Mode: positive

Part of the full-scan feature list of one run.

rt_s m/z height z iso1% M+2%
154 342.116 4.9e1 - - -
154 117.104 4.6e1 - - -
154 269.877 3.9e1 - - -
154 383.846 3.6e1 - - -
155 158.082 7.2e1 - - -
155 132.084 4.5e1 - - -
155 162.060 4.0e1 - - -
155 217.106 3.7e1 - - -
156 161.063 1.6e2 - - -
156 308.130 1.1e2 - - -
156 344.101 4.3e1 - - -
156 130.087 4.0e1 - - -
156 137.964 5.0e1 - - -
157 140.994 1.1e2 - - -
157 177.054 4.2e1 - - -
157 128.952 6.4e1 - - -
158 221.119 1.1e2 - - -
158 182.962 5.8e1 - - -
158 276.040 5.5e1 - - -
158 149.932 4.7e1 - - -
160 271.073 6.8e1 - - -
161 186.969 1.4e2 - - -
161 279.133 4.3e1 - - -
162 471.103 7.2e1 - - -
162 206.046 4.6e1 - - -
163 149.933 5.5e1 - - -
163 114.958 6.7e1 - - -
164 133.976 5.1e1 - - -
164 178.987 4.2e1 - - -
164 137.965 5.6e1 - - -
164 341.135 4.0e1 - - -
166 222.081 5.5e1 - - -
166 454.055 5.8e1 - - -
166 367.980 4.3e1 - - -
167 458.060 1.5e2 1 28 25
167 698.082 8.1e1 - - -
167 457.062 5.4e1 - - -
167 700.071 5.1e1 - - -
167 373.965 5.0e1 - - -
167 727.127 3.8e1 - - -
167 296.007 1.9e2 1 17 30
167 723.127 1.9e2 1 40 60
167 540.018 1.8e2 1 27 -
167 850.129 1.4e2 - - -
167 367.123 1.3e2 - - -
167 170.099 1.2e2 - - -
167 935.166 1.1e2 - - -
167 365.974 8.5e1 - - -
167 879.242 8.4e1 - - -
167 575.021 6.7e1 1 33 -
167 721.134 6.6e1 - - -
167 748.059 5.8e1 - - -
167 204.105 5.7e1 - - -
167 199.059 5.2e1 - - -
167 438.096 5.2e1 - - -
167 171.107 5.1e1 - - -
167 774.091 5.0e1 - - -
167 1013.122 4.7e1 - - -
167 145.050 4.3e1 - - -
167 210.090 3.6e1 - - -
168 852.127 1.2e2 - - -
168 836.112 9.4e1 1 37 -
168 365.968 7.1e1 - - -
168 608.120 5.0e1 - - -
168 252.966 4.4e1 - - -
168 533.013 3.9e1 - - -
168 228.532 3.7e1 - - -
168 319.129 1.2e2 - - -
168 249.999 4.8e1 - - -
171 353.073 1.5e2 - - -
171 135.103 1.2e2 - - -
171 459.044 1.2e2 - - -
171 314.182 1.0e2 - - -
171 191.021 8.3e1 - - -
171 789.206 7.5e1 - - -
171 461.036 6.2e1 - - -
171 137.060 6.1e1 - - -
171 322.993 5.6e1 - - -
171 178.992 4.2e1 - - -
171 465.098 4.1e1 - - -
171 193.018 4.0e1 - - -
171 351.073 3.9e1 - - -
172 186.968 1.2e2 - - -
172 247.125 4.2e1 - - -
172 382.845 3.7e1 - - -
172 570.103 9.4e1 - - -
172 147.937 6.1e1 - - -
174 543.126 4.5e1 - - -
174 242.989 6.7e1 - - -
174 566.894 4.7e1 - - -
174 247.977 4.4e1 - - -
175 248.970 1.8e2 - - -
175 430.019 1.4e2 - - -
175 284.993 1.2e2 - - -
175 213.036 9.9e1 - - -
175 130.065 9.9e1 - - -
175 322.024 7.7e1 1 26 -
175 564.904 6.5e1 - - -
175 352.984 6.5e1 - - -
175 201.964 5.0e1 - - -
